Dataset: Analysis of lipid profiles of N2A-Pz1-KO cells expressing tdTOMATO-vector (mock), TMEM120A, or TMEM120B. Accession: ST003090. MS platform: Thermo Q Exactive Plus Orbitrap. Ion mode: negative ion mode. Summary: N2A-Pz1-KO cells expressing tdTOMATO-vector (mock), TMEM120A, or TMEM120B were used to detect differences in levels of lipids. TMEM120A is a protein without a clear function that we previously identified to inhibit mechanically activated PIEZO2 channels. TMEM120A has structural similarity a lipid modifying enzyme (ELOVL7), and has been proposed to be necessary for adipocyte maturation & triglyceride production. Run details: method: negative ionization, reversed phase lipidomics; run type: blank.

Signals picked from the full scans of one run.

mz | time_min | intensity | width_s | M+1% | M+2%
429.1539 | 20.10 | 3.0e4 | 61 | - | -
200.8589 | 20.10 | 2.2e4 | 49 | - | -
244.9531 | 20.10 | 2.0e4 | 17 | - | -
309.2047 | 20.10 | 2.0e4 | 10 | - | -
328.9786 | 20.10 | 1.9e4 | 6 | - | -
529.2592 | 20.10 | 1.8e4 | 4 | - | -
678.0395 | 20.10 | 1.8e4 | 5 | - | -
457.9879 | 20.10 | 1.7e4 | 12 | - | -
260.9993 | 20.11 | 2.6e4 | 33 | - | -
289.9020 | 20.11 | 2.5e4 | 78 | - | -
426.8890 | 20.11 | 2.1e4 | 15 | - | -
347.8605 | 20.11 | 1.9e4 | 25 | - | -
285.0830 | 20.11 | 1.9e4 | 5 | - | -
509.2857 | 20.11 | 6.2e4 | 238 | - | -
432.9534 | 20.11 | 2.5e4 | 36 | - | -
484.9528 | 20.11 | 2.1e4 | 33 | - | -
265.0386 | 20.11 | 2.0e4 | 5 | - | -
407.0597 | 20.11 | 1.9e4 | 8 | - | -
341.2695 | 20.11 | 1.8e4 | 21 | - | -
432.0500 | 20.12 | 2.1e4 | 19 | - | -
209.0794 | 20.12 | 1.7e4 | 20 | - | -
284.0322 | 20.13 | 2.2e4 | 37 | - | -
213.0150 | 20.13 | 2.1e4 | 3 | - | -
208.0112 | 20.13 | 1.9e4 | 22 | - | -
594.9523 | 20.13 | 1.7e4 | 7 | - | -
425.2756 | 20.14 | 2.2e4 | 27 | - | -
257.2397 | 20.15 | 7.0e4 | 2 | - | -
591.2888 | 20.15 | 2.7e4 | 53 | - | -
425.9117 | 20.15 | 1.9e4 | 16 | - | -
202.9398 | 20.16 | 2.9e4 | 22 | - | -
300.9732 | 20.16 | 2.4e4 | 16 | - | -
455.9945 | 20.17 | 2.2e4 | 10 | - | -
257.9473 | 20.17 | 1.7e4 | 15 | - | -
216.9558 | 20.18 | 2.8e4 | 54 | - | -
611.2768 | 20.18 | 2.3e4 | 9 | - | -
213.1132 | 20.18 | 2.2e4 | 27 | - | -
231.1238 | 20.18 | 2.0e4 | 8 | - | -
432.9898 | 20.18 | 1.9e4 | 6 | - | -
319.8642 | 20.18 | 1.7e4 | 7 | - | -
290.9846 | 20.19 | 2.2e4 | 73 | - | -
273.0979 | 20.19 | 2.0e4 | 16 | - | -
341.1286 | 20.19 | 1.9e4 | 10 | - | -
694.9579 | 20.19 | 1.8e4 | 10 | - | -
340.9870 | 20.20 | 2.5e4 | 50 | - | -
212.9473 | 20.20 | 2.4e4 | 14 | - | -
449.9561 | 20.20 | 2.2e4 | 24 | - | -
299.1489 | 20.21 | 2.4e4 | 6 | - | -
416.0218 | 20.21 | 2.2e4 | 63 | - | -
505.2286 | 20.21 | 2.2e4 | 14 | - | -
296.9913 | 20.21 | 2.0e4 | 20 | - | -
461.1588 | 20.21 | 1.9e4 | 5 | - | -
321.9242 | 20.21 | 1.7e4 | 11 | - | -
485.9302 | 20.22 | 2.8e4 | 104 | - | -
206.9424 | 20.22 | 1.8e4 | 4 | - | -
433.0447 | 20.23 | 1.9e4 | 3 | - | -
705.9214 | 20.24 | 4.8e4 | 167 | - | -
371.0165 | 20.24 | 2.9e4 | 102 | - | -
318.9741 | 20.24 | 2.8e4 | 64 | - | -
233.0431 | 20.24 | 2.5e4 | 18 | - | -
482.2578 | 20.24 | 2.0e4 | 22 | - | -
654.8866 | 20.24 | 1.7e4 | 7 | - | -
344.1273 | 20.24 | 2.4e4 | 26 | - | -
369.3008 | 20.24 | 2.1e4 | 21 | - | -
213.0149 | 20.24 | 1.9e4 | 15 | - | -
257.2397 | 20.25 | 7.7e4 | 8 | - | -
239.0954 | 20.25 | 4.9e4 | 4 | - | -
286.2022 | 20.25 | 2.1e4 | 18 | - | -
343.1759 | 20.25 | 2.1e4 | 16 | - | -
320.9016 | 20.25 | 1.9e4 | 12 | - | -
314.0602 | 20.26 | 2.1e4 | 9 | - | -
313.0784 | 20.26 | 2.1e4 | 16 | - | -
407.0068 | 20.27 | 1.9e4 | 16 | - | -
263.9497 | 20.27 | 1.8e4 | 7 | - | -
239.0955 | 20.28 | 5.1e4 | 3 | - | -
512.0606 | 20.28 | 2.3e4 | 87 | - | -
418.3253 | 20.28 | 2.2e4 | 5 | - | -
371.9051 | 20.28 | 1.8e4 | 8 | - | -
373.2747 | 20.28 | 1.8e4 | 7 | - | -
489.0096 | 20.28 | 1.8e4 | 6 | - | -
595.5415 | 20.29 | 2.2e4 | 25 | - | -
510.2891 | 20.29 | 2.2e4 | 18 | - | -
265.0386 | 20.29 | 2.1e4 | 7 | - | -
239.0674 | 20.29 | 1.8e4 | 3 | - | -
464.8502 | 20.29 | 1.8e4 | 16 | - | -
298.2467 | 20.29 | 1.7e4 | 9 | - | -
595.9221 | 20.30 | 3.1e4 | 29 | - | -
309.2047 | 20.30 | 2.2e4 | 8 | - | -
367.0291 | 20.30 | 1.9e4 | 5 | - | -
489.1901 | 20.31 | 3.3e4 | 84 | - | -
313.1915 | 20.31 | 1.8e4 | 11 | - | -
344.8860 | 20.31 | 2.8e4 | 58 | - | -
257.1758 | 20.31 | 2.0e4 | 35 | - | -
461.1589 | 20.31 | 2.0e4 | 6 | - | -
466.8472 | 20.31 | 1.7e4 | 19 | - | -
238.9880 | 20.32 | 2.3e4 | 24 | - | -
235.9791 | 20.32 | 2.0e4 | 8 | - | -
788.9770 | 20.32 | 1.8e4 | 7 | - | -
274.9629 | 20.33 | 3.3e4 | 93 | - | -
370.0334 | 20.33 | 2.1e4 | 8 | - | -
397.2443 | 20.33 | 2.0e4 | 7 | - | -
264.0301 | 20.33 | 1.9e4 | 9 | - | -
293.0284 | 20.33 | 1.8e4 | 17 | - | -
348.0185 | 20.33 | 1.8e4 | 4 | - | -
341.2695 | 20.34 | 2.4e4 | 20 | - | -
432.9897 | 20.34 | 2.1e4 | 12 | - | -
239.9872 | 20.34 | 2.1e4 | 12 | - | -
214.1893 | 20.34 | 1.8e4 | 6 | - | -
264.1605 | 20.35 | 2.2e4 | 49 | - | -
201.1496 | 20.35 | 2.0e4 | 61 | - | -
429.8768 | 20.35 | 1.8e4 | 16 | - | -
206.9423 | 20.36 | 2.2e4 | 4 | - | -
341.1287 | 20.36 | 1.9e4 | 6 | - | -
399.2515 | 20.37 | 8.1e4 | 297 | - | -
348.1541 | 20.37 | 2.0e4 | 24 | - | -
410.9815 | 20.37 | 1.8e4 | 18 | - | -
239.0900 | 20.37 | 1.7e4 | 8 | - | -
285.2070 | 20.37 | 2.2e4 | 28 | - | -
541.3380 | 20.37 | 2.1e4 | 16 | - | -
389.2695 | 20.37 | 1.8e4 | 6 | - | -
391.0038 | 20.37 | 1.8e4 | 4 | - | -
498.1704 | 20.38 | 2.4e4 | 20 | - | -
611.2767 | 20.38 | 2.0e4 | 10 | - | -
208.0113 | 20.38 | 2.0e4 | 12 | - | -
453.0195 | 20.38 | 1.9e4 | 7 | - | -
314.9784 | 20.39 | 2.1e4 | 7 | - | -
269.1758 | 20.39 | 1.9e4 | 5 | - | -
500.9665 | 20.39 | 1.8e4 | 9 | - | -
479.2475 | 20.39 | 1.7e4 | 5 | - | -
209.0795 | 20.40 | 2.2e4 | 63 | - | -
313.1914 | 20.40 | 2.0e4 | 5 | - | -
469.2027 | 20.41 | 2.9e4 | 15 | - | -
487.9273 | 20.41 | 1.9e4 | 5 | - | -
431.8739 | 20.41 | 1.8e4 | 8 | - | -
243.1965 | 20.42 | 1.8e4 | 3 | - | -
239.0955 | 20.43 | 5.0e4 | 8 | - | -
293.0284 | 20.43 | 2.2e4 | 7 | - | -
299.1490 | 20.43 | 2.2e4 | 12 | - | -
468.2816 | 20.43 | 1.8e4 | 5 | - | -
229.1808 | 20.43 | 1.8e4 | 23 | - | -
254.2207 | 20.43 | 1.7e4 | 5 | - | -
253.1446 | 20.44 | 3.2e4 | 11 | - | -
323.1064 | 20.44 | 2.9e4 | 58 | - | -
301.0095 | 20.44 | 2.5e4 | 71 | - | -
623.5732 | 20.44 | 2.0e4 | 7 | - | -
405.2232 | 20.44 | 2.0e4 | 11 | - | -
200.9726 | 20.44 | 1.9e4 | 3 | - | -
706.9229 | 20.44 | 1.8e4 | 15 | - | -
287.0397 | 20.45 | 2.1e4 | 19 | - | -
636.0097 | 20.45 | 1.7e4 | 6 | - | -
340.9870 | 20.46 | 2.6e4 | 5 | - | -
512.9491 | 20.46 | 2.2e4 | 54 | - | -
285.0830 | 20.46 | 2.0e4 | 33 | - | -
477.1975 | 20.47 | 1.8e4 | 11 | - | -
303.9725 | 20.47 | 1.8e4 | 9 | - | -
573.0726 | 20.47 | 1.7e4 | 7 | - | -
313.0783 | 20.48 | 2.2e4 | 15 | - | -
457.9879 | 20.48 | 2.0e4 | 20 | - | -
425.2756 | 20.49 | 2.2e4 | 29 | - | -
320.9016 | 20.49 | 2.1e4 | 11 | - | -
310.9720 | 20.49 | 1.8e4 | 14 | - | -
788.9772 | 20.49 | 1.7e4 | 6 | - | -
289.0135 | 20.50 | 2.7e4 | 41 | - | -
510.2891 | 20.50 | 2.2e4 | 25 | - | -
373.9916 | 20.50 | 2.1e4 | 9 | - | -
243.1237 | 20.50 | 1.8e4 | 20 | - | -
450.2448 | 20.50 | 4.2e4 | 7 | - | -
373.2746 | 20.50 | 2.3e4 | 16 | - | -
233.0431 | 20.50 | 2.2e4 | 18 | - | -
227.1289 | 20.50 | 2.1e4 | 14 | - | -
293.9819 | 20.50 | 1.9e4 | 53 | - | -
387.0037 | 20.50 | 1.8e4 | 13 | - | -
397.2443 | 20.50 | 1.7e4 | 7 | - | -
316.0594 | 20.51 | 2.0e4 | 31 | - | -
257.2398 | 20.52 | 7.1e4 | 7 | - | -
489.9871 | 20.52 | 2.0e4 | 18 | - | -
269.0882 | 20.52 | 1.9e4 | 51 | - | -
493.8660 | 20.53 | 3.4e4 | 17 | - | -
453.0195 | 20.53 | 2.4e4 | 56 | - | -
645.2608 | 20.53 | 1.8e4 | 11 | - | -
239.0955 | 20.54 | 5.0e4 | 9 | - | -
473.2824 | 20.54 | 3.1e4 | 21 | - | -
482.2579 | 20.54 | 1.9e4 | 10 | - | -
213.0769 | 20.54 | 1.8e4 | 16 | - | -
300.9733 | 20.55 | 2.4e4 | 6 | - | -
633.0353 | 20.55 | 2.2e4 | 39 | - | -
343.9974 | 20.55 | 2.1e4 | 13 | - | -
405.1033 | 20.56 | 2.5e4 | 22 | - | -
405.9242 | 20.56 | 1.8e4 | 11 | - | -
320.8417 | 20.56 | 2.5e4 | 4 | - | -
595.5415 | 20.56 | 2.4e4 | 5 | - | -
258.9311 | 20.56 | 2.3e4 | 36 | - | -
273.0980 | 20.56 | 2.2e4 | 9 | - | -
649.9532 | 20.56 | 2.1e4 | 12 | - | -
201.0769 | 20.57 | 3.1e4 | 29 | - | -
267.1601 | 20.57 | 1.9e4 | 4 | - | -
296.9913 | 20.58 | 2.2e4 | 31 | - | -
429.8769 | 20.58 | 2.1e4 | 17 | - | -
370.0335 | 20.58 | 1.9e4 | 9 | - | -
239.1289 | 20.59 | 6.0e4 | 7 | - | -
529.0373 | 20.59 | 2.6e4 | 5 | - | -
469.2027 | 20.59 | 2.6e4 | 12 | - | -
283.1552 | 20.59 | 1.8e4 | 12 | - | -
316.0598 | 20.59 | 1.7e4 | 8 | - | -
257.1758 | 20.60 | 2.3e4 | 4 | - | -
289.9981 | 20.60 | 2.3e4 | 104 | - | -
348.0185 | 20.60 | 2.0e4 | 23 | - | -
279.1271 | 20.60 | 1.8e4 | 7 | - | -
708.8960 | 20.61 | 2.3e4 | 15 | - | -
259.9085 | 20.61 | 2.1e4 | 20 | - | -
422.2063 | 20.61 | 2.1e4 | 6 | - | -
464.8502 | 20.61 | 1.8e4 | 9 | - | -
695.0522 | 20.62 | 2.0e4 | 40 | - | -
239.9872 | 20.62 | 1.9e4 | 5 | - | -
257.2398 | 20.62 | 7.5e4 | 18 | - | -
384.9971 | 20.62 | 2.1e4 | 12 | - | -
548.9127 | 20.62 | 2.0e4 | 24 | - | -
389.2695 | 20.62 | 2.0e4 | 9 | - | -
347.8605 | 20.62 | 1.8e4 | 9 | - | -
273.1343 | 20.62 | 1.8e4 | 5 | - | -
340.9870 | 20.63 | 2.3e4 | 34 | - | -
394.9756 | 20.63 | 1.9e4 | 5 | - | -
204.0264 | 20.63 | 1.8e4 | 7 | - | -
345.0844 | 20.64 | 4.9e4 | 39 | - | -
363.9849 | 20.64 | 1.9e4 | 10 | - | -
491.0696 | 20.65 | 2.7e4 | 23 | - | -
503.2056 | 20.65 | 2.1e4 | 23 | - | -
243.0361 | 20.65 | 1.8e4 | 18 | - | -
467.3028 | 20.65 | 1.8e4 | 17 | - | -
238.9946 | 20.65 | 1.8e4 | 19 | - | -
367.0291 | 20.65 | 1.7e4 | 8 | - | -
238.9688 | 20.66 | 1.9e4 | 16 | - | -
432.9898 | 20.66 | 1.8e4 | 13 | - | -
433.2545 | 20.66 | 1.7e4 | 10 | - | -
485.9302 | 20.67 | 2.5e4 | 19 | - | -
266.9629 | 20.67 | 2.3e4 | 137 | - | -
200.8589 | 20.68 | 2.2e4 | 39 | - | -
239.2017 | 20.68 | 1.9e4 | 4 | - | -
529.2730 | 20.69 | 4.7e4 | 154 | - | -
563.2577 | 20.69 | 3.7e4 | 62 | - | -
430.9462 | 20.69 | 2.6e4 | 68 | - | -
309.2046 | 20.69 | 2.2e4 | 12 | - | -
321.9242 | 20.69 | 2.0e4 | 13 | - | -
264.0433 | 20.69 | 1.7e4 | 13 | - | -
239.1288 | 20.69 | 5.2e4 | 4 | - | -
432.9534 | 20.69 | 2.2e4 | 36 | - | -
407.0069 | 20.69 | 1.8e4 | 12 | - | -
615.9286 | 20.71 | 2.7e4 | 105 | - | -
400.2549 | 20.71 | 2.6e4 | 55 | - | -
313.0611 | 20.71 | 2.5e4 | 154 | - | -
293.0284 | 20.71 | 2.3e4 | 29 | - | -
258.9006 | 20.71 | 2.2e4 | 13 | - | -
384.9971 | 20.71 | 1.8e4 | 11 | - | -
450.0091 | 20.71 | 1.8e4 | 6 | - | -
425.9117 | 20.72 | 1.9e4 | 11 | - | -
443.1991 | 20.72 | 1.7e4 | 7 | - | -
341.2226 | 20.73 | 2.7e4 | 33 | - | -
377.2695 | 20.73 | 2.5e4 | 48 | - | -
397.2444 | 20.73 | 2.2e4 | 19 | - | -
455.9945 | 20.73 | 2.1e4 | 35 | - | -
373.2746 | 20.73 | 1.9e4 | 21 | - | -
633.0353 | 20.73 | 1.9e4 | 12 | - | -
344.1274 | 20.74 | 1.9e4 | 4 | - | -
239.0956 | 20.75 | 6.0e4 | 14 | - | -
368.9306 | 20.75 | 4.1e4 | 12 | - | -
263.9497 | 20.75 | 1.8e4 | 18 | - | -
320.9015 | 20.76 | 2.1e4 | 28 | - | -
285.2070 | 20.76 | 2.1e4 | 12 | - | -
389.2695 | 20.76 | 1.9e4 | 5 | - | -
233.0432 | 20.77 | 2.0e4 | 3 | - | -
464.8502 | 20.77 | 1.9e4 | 3 | - | -
397.1584 | 20.78 | 1.8e4 | 20 | - | -
367.2738 | 20.78 | 1.7e4 | 5 | - | -
392.9750 | 20.79 | 5.4e4 | 124 | - | -
611.2767 | 20.79 | 2.1e4 | 3 | - | -
405.9244 | 20.79 | 1.9e4 | 6 | - | -
214.1449 | 20.79 | 1.8e4 | 3 | - | -
243.1237 | 20.80 | 2.0e4 | 9 | - | -
269.1758 | 20.80 | 1.9e4 | 7 | - | -
217.0285 | 20.81 | 5.0e4 | 222 | - | -
432.9897 | 20.81 | 2.0e4 | 8 | - | -
394.9757 | 20.81 | 1.8e4 | 4 | - | -
434.8647 | 20.81 | 1.8e4 | 13 | - | -
623.5733 | 20.82 | 2.2e4 | 43 | - | -
235.0404 | 20.82 | 1.8e4 | 8 | - | -
644.9598 | 20.82 | 2.5e4 | 26 | - | -
267.1602 | 20.82 | 2.4e4 | 21 | - | -
531.4687 | 20.82 | 2.3e4 | 52 | - | -
433.0447 | 20.83 | 2.2e4 | 10 | - | -
470.2183 | 20.83 | 2.1e4 | 6 | - | -
514.0315 | 20.84 | 3.8e4 | 81 | - | -
489.8980 | 20.84 | 2.0e4 | 6 | - | -
502.2451 | 20.84 | 2.0e4 | 5 | - | -
496.9725 | 20.85 | 2.5e4 | 22 | - | -
410.9815 | 20.85 | 2.0e4 | 22 | - | -
285.9501 | 20.85 | 1.9e4 | 15 | - | -
239.1289 | 20.86 | 7.1e4 | 8 | - | -
203.9999 | 20.86 | 5.4e4 | 117 | - | -
233.0431 | 20.86 | 2.3e4 | 5 | - | -
422.9373 | 20.86 | 2.2e4 | 9 | - | -
264.0301 | 20.86 | 1.9e4 | 19 | - | -
303.9724 | 20.86 | 1.9e4 | 19 | - | -
425.2757 | 20.86 | 1.8e4 | 13 | - | -
512.0605 | 20.87 | 2.5e4 | 45 | - | -
457.9879 | 20.87 | 2.1e4 | 15 | - | -
595.5415 | 20.88 | 2.4e4 | 19 | - | -
314.0602 | 20.88 | 2.1e4 | 23 | - | -
371.9050 | 20.88 | 2.1e4 | 3 | - | -
573.0729 | 20.88 | 1.9e4 | 15 | - | -
788.9776 | 20.88 | 1.9e4 | 3 | - | -
320.8416 | 20.88 | 1.8e4 | 10 | - | -
239.0955 | 20.88 | 4.8e4 | 7 | - | -
304.9713 | 20.88 | 2.2e4 | 16 | - | -
205.0392 | 20.89 | 3.1e4 | 143 | - | -
253.1057 | 20.90 | 2.3e4 | 78 | - | -
625.9187 | 20.90 | 2.0e4 | 13 | - | -
370.0335 | 20.90 | 1.9e4 | 22 | - | -
608.9905 | 20.90 | 1.9e4 | 5 | - | -
411.3477 | 20.90 | 1.7e4 | 6 | - | -
293.9819 | 20.91 | 2.0e4 | 10 | - | -
489.9871 | 20.91 | 2.0e4 | 6 | - | -
407.0068 | 20.91 | 1.9e4 | 26 | - | -
431.8739 | 20.91 | 1.8e4 | 3 | - | -
426.0006 | 20.92 | 2.2e4 | 25 | - | -
345.0913 | 20.92 | 1.7e4 | 4 | - | -
389.2697 | 20.93 | 2.2e4 | 8 | - | -
343.9975 | 20.93 | 1.9e4 | 4 | - | -
498.1704 | 20.93 | 1.9e4 | 12 | - | -
405.9243 | 20.93 | 1.9e4 | 13 | - | -
229.1808 | 20.93 | 1.8e4 | 11 | - | -
450.0090 | 20.94 | 2.2e4 | 9 | - | -
227.1289 | 20.94 | 1.9e4 | 16 | - | -
328.9785 | 20.94 | 1.8e4 | 6 | - | -
611.2768 | 20.94 | 1.7e4 | 3 | - | -
253.1444 | 20.95 | 2.6e4 | 12 | - | -
482.2578 | 20.95 | 2.2e4 | 18 | - | -
312.2988 | 20.95 | 2.3e4 | 103 | - | -
633.0354 | 20.95 | 2.2e4 | 22 | - | -
309.2046 | 20.95 | 2.1e4 | 19 | - | -
365.2364 | 20.95 | 2.0e4 | 12 | - | -
391.0038 | 20.95 | 2.0e4 | 34 | - | -
239.0954 | 20.96 | 5.8e4 | 2 | - | -
464.9790 | 20.96 | 3.7e4 | 17 | - | -
367.9531 | 20.96 | 3.6e4 | 70 | - | -
208.0113 | 20.96 | 1.9e4 | 30 | - | -
384.9971 | 20.96 | 1.8e4 | 6 | - | -
239.2017 | 20.96 | 1.8e4 | 9 | - | -
235.0404 | 20.96 | 1.7e4 | 6 | - | -
239.1289 | 20.97 | 5.5e4 | 7 | - | -
512.9491 | 20.97 | 2.7e4 | 21 | - | -
243.1601 | 20.97 | 2.3e4 | 29 | - | -
367.0291 | 20.97 | 2.3e4 | 8 | - | -
557.1778 | 20.97 | 2.1e4 | 4 | - | -
457.9879 | 20.97 | 1.8e4 | 10 | - | -
626.8920 | 20.98 | 2.1e4 | 5 | - | -
348.1540 | 20.98 | 1.8e4 | 9 | - | -
695.0522 | 20.98 | 1.8e4 | 6 | - | -
342.1277 | 20.98 | 1.7e4 | 7 | - | -
243.0361 | 20.98 | 1.7e4 | 9 | - | -
510.2890 | 20.98 | 1.7e4 | 11 | - | -
467.3028 | 20.99 | 1.9e4 | 32 | - | -
283.2279 | 20.99 | 1.8e4 | 7 | - | -
212.9473 | 21.00 | 2.3e4 | 22 | - | -
348.0185 | 21.00 | 2.1e4 | 16 | - | -
316.0598 | 21.00 | 1.9e4 | 15 | - | -
206.9424 | 21.00 | 1.8e4 | 11 | - | -
321.9241 | 21.01 | 2.0e4 | 7 | - | -
511.9717 | 21.01 | 1.8e4 | 9 | - | -
267.1602 | 21.01 | 2.2e4 | 48 | - | -
671.0061 | 21.01 | 1.8e4 | 8 | - | -
306.9719 | 21.02 | 3.3e4 | 61 | - | -
485.9302 | 21.02 | 2.5e4 | 65 | - | -
325.0166 | 21.02 | 2.4e4 | 7 | - | -
285.0830 | 21.02 | 2.1e4 | 19 | - | -
477.1974 | 21.02 | 2.1e4 | 13 | - | -
285.9501 | 21.02 | 2.0e4 | 9 | - | -
225.1860 | 21.02 | 1.9e4 | 4 | - | -
204.0264 | 21.02 | 1.7e4 | 11 | - | -
454.9906 | 21.03 | 4.1e4 | 29 | - | -
350.0256 | 21.03 | 3.7e4 | 103 | - | -
202.9398 | 21.03 | 3.3e4 | 33 | - | -
313.1914 | 21.03 | 2.3e4 | 13 | - | -
323.2202 | 21.04 | 2.9e4 | 34 | - | -
397.2444 | 21.04 | 2.5e4 | 23 | - | -
475.0302 | 21.04 | 2.3e4 | 52 | - | -
241.1446 | 21.04 | 2.1e4 | 3 | - | -
238.9880 | 21.04 | 2.0e4 | 29 | - | -
210.0384 | 21.04 | 1.9e4 | 29 | - | -
271.1915 | 21.04 | 1.9e4 | 4 | - | -
254.2207 | 21.04 | 1.8e4 | 19 | - | -
300.9732 | 21.05 | 2.2e4 | 15 | - | -
389.2695 | 21.05 | 2.0e4 | 4 | - | -
273.0980 | 21.05 | 2.0e4 | 11 | - | -
366.0332 | 21.05 | 1.9e4 | 16 | - | -
363.9850 | 21.05 | 1.8e4 | 9 | - | -
257.2398 | 21.06 | 7.4e4 | 8 | - | -
341.2226 | 21.06 | 2.3e4 | 36 | - | -
455.9944 | 21.06 | 2.0e4 | 9 | - | -
698.0265 | 21.06 | 2.0e4 | 3 | - | -
299.1491 | 21.07 | 2.0e4 | 11 | - | -
229.1081 | 21.07 | 2.0e4 | 23 | - | -
